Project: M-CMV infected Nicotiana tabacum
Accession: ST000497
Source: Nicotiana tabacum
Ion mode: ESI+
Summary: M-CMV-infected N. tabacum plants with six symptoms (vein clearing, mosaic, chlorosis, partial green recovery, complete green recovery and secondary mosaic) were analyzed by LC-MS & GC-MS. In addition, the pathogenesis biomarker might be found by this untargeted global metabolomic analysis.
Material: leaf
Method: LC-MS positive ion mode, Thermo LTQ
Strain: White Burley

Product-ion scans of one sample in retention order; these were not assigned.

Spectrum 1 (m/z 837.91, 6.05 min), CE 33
654.85,8 | 655.95,5 | 776.74,9 | 777.81,11 | 778.77,100 | 779.84,38.

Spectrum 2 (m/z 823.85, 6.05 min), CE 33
640.88,8 | 641.95,4 | 764.78,100 | 765.80,37.

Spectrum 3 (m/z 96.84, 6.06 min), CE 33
95.77,100 | 96.95,22.

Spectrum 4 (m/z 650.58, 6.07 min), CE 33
632.67,100.

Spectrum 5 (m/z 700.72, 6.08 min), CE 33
269.23,5 | 357.37,62 | 358.48,9 | 375.10,8 | 411.48,5 | 429.29,98 | 430.43,16 | 681.42,25 | 682.38,15 | 683.43,100.

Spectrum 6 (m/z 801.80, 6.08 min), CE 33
724.76,12 | 782.77,7 | 783.84,100.

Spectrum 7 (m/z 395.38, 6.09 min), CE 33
153.02,100 | 264.24,5 | 264.91,26.

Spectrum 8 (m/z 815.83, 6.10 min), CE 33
417.45,22 | 418.52,45 | 419.49,30 | 420.54,11 | 518.72,3 | 519.74,15 | 520.57,28 | 521.65,5 | 535.48,17 | 536.55,12 | 537.82,4 | 640.66,3 | 738.50,16 | 779.80,5 | 783.42,3 | 791.74,7 | 793.77,3 | 795.75,18 | 796.59,10 | 797.26,18 | 797.89,100 | 798.81,4.

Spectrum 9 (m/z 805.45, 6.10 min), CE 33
321.49,3 | 342.31,4 | 355.20,4 | 413.65,4 | 497.79,4 | 523.34,4 | 542.77,3 | 549.48,24 | 550.40,5 | 613.58,4 | 615.73,3 | 624.90,3 | 630.00,7 | 631.77,6 | 647.89,3 | 660.37,4 | 673.82,3 | 691.44,3 | 726.39,5 | 736.71,57 | 758.90,14 | 772.07,10 | 772.88,10 | 785.72,100 | 786.62,38 | 787.78,15.

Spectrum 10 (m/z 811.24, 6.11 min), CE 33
417.43,100.

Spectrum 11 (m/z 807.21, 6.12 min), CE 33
408.16,17 | 453.66,16 | 488.21,58 | 509.49,35 | 524.84,23 | 526.47,73 | 549.36,52 | 562.02,100 | 563.81,49 | 618.44,69 | 631.72,54 | 635.02,17 | 642.96,48 | 650.49,15 | 657.66,32 | 659.76,26 | 665.51,26 | 675.90,20 | 680.48,32 | 682.77,26 | 733.56,30 | 746.69,49 | 749.21,48 | 759.39,32 | 773.99,24 | 776.88,71 | 778.27,29 | 788.01,28 | 788.72,45.

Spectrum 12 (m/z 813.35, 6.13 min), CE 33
417.49,100 | 418.52,21.

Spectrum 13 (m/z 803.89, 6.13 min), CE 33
491.52,4 | 505.50,3 | 533.21,3 | 593.33,5 | 632.70,3 | 724.68,6 | 725.82,7 | 726.65,4 | 756.36,8 | 757.08,4 | 772.60,4 | 778.56,4 | 783.69,80 | 784.69,100 | 785.72,40.

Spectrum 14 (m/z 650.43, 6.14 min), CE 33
632.66,100.

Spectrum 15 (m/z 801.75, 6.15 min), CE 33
383.52,4 | 504.21,4 | 521.56,3 | 543.35,3 | 724.74,3 | 780.68,4 | 781.77,4 | 783.06,20 | 783.75,100 | 784.75,6.

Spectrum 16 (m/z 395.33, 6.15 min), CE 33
153.03,100 | 264.47,11 | 265.10,18.

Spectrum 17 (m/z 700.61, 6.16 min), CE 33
269.07,5 | 357.34,52 | 358.35,4 | 375.26,5 | 385.46,4 | 429.29,80 | 430.34,19 | 681.53,30 | 682.26,3 | 682.88,39 | 683.63,100.

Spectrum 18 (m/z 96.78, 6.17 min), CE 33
95.91,100 | 97.01,36.

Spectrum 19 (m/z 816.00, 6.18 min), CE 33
295.70,4 | 359.62,5 | 422.66,5 | 424.43,5 | 448.33,4 | 477.40,7 | 492.70,4 | 510.48,5 | 517.52,4 | 518.95,6 | 521.57,14 | 535.37,10 | 536.55,6 | 587.27,4 | 591.77,4 | 606.10,4 | 627.75,14 | 629.97,3 | 632.54,7 | 662.75,6 | 691.59,4 | 702.81,3 | 738.64,5 | 741.15,4 | 757.56,5 | 765.23,5 | 779.51,26 | 781.08,5 | 781.82,3 | 783.48,4 | 791.12,4 | 795.63,5 | 797.10,65 | 797.82,100 | 798.88,13 | 815.89,6.

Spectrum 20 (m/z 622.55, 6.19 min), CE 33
604.63,100.

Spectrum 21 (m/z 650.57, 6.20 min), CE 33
632.61,100.

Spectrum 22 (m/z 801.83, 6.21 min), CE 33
432.37,4 | 469.75,3 | 504.63,5 | 516.56,3 | 523.82,7 | 531.60,6 | 533.04,4 | 545.80,5 | 556.61,3 | 591.99,3 | 603.79,6 | 618.82,5 | 627.72,8 | 628.36,3 | 638.86,4 | 660.03,5 | 719.82,3 | 724.83,13 | 757.36,3 | 765.04,10 | 765.82,7 | 768.62,8 | 783.27,81 | 783.99,100.

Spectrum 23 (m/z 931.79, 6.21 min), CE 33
491.48,7 | 519.53,4 | 653.61,100 | 654.69,25 | 681.56,47 | 682.57,13 | 769.72,7 | 770.77,3.

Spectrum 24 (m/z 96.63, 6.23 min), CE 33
95.90,100 | 96.90,35.

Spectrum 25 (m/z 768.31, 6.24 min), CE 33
309.40,4 | 311.40,5 | 337.34,6 | 463.47,8 | 489.59,5 | 491.54,9 | 495.78,4 | 519.50,8 | 571.71,28 | 589.58,100 | 731.61,5 | 733.69,6.

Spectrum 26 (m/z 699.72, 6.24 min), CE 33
269.16,5 | 357.31,46 | 375.21,6 | 411.35,4 | 429.32,100 | 680.77,5 | 681.51,28.

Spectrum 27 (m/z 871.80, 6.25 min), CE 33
533.43,53 | 534.51,16 | 592.67,21 | 593.54,100 | 594.50,28.

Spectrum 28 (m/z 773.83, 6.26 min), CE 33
493.49,100 | 494.50,21 | 495.48,63 | 496.61,12 | 519.44,53 | 520.56,15 | 521.46,36 | 522.46,9.

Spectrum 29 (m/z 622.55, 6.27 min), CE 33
604.58,100.

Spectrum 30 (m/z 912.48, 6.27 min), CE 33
283.11,12 | 287.26,5 | 335.49,4 | 573.49,8 | 575.60,10 | 576.67,4 | 593.60,4 | 594.90,3 | 595.80,11 | 597.83,3 | 613.60,5 | 614.69,5 | 619.50,6 | 626.37,3 | 627.44,3 | 629.68,4 | 630.73,4 | 650.95,6 | 651.92,4 | 654.74,5 | 655.72,4 | 857.72,3 | 865.62,3 | 875.32,19 | 875.95,100 | 876.91,80 | 877.90,61 | 892.52,3 | 893.57,27 | 894.86,12.

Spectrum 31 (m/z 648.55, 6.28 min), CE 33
630.64,100.

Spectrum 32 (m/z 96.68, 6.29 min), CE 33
95.94,100 | 96.93,60.

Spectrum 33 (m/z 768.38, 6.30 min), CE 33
311.37,10 | 335.33,13 | 571.60,33 | 589.68,100 | 733.49,4.

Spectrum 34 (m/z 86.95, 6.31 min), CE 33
86.02,5 | 86.95,100.

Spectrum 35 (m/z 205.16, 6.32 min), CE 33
148.96,7 | 168.90,11 | 170.00,32 | 173.01,5 | 186.06,54 | 187.13,100 | 188.02,7.

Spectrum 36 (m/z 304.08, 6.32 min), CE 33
199.19,22 | 270.96,3 | 286.02,7 | 286.89,100.

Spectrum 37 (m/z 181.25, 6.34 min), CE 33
131.95,6 | 132.89,66 | 133.99,100 | 134.99,35 | 136.00,4 | 147.99,5 | 148.94,33 | 161.98,7 | 163.06,46 | 164.04,7.

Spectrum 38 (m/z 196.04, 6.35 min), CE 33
163.17,8 | 163.95,100 | 181.77,4.

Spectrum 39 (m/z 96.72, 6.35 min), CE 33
95.86,65 | 96.82,100.

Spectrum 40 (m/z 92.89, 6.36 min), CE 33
57.00,1 | 60.91,13 | 73.81,3 | 74.81,1 | 92.90,100.
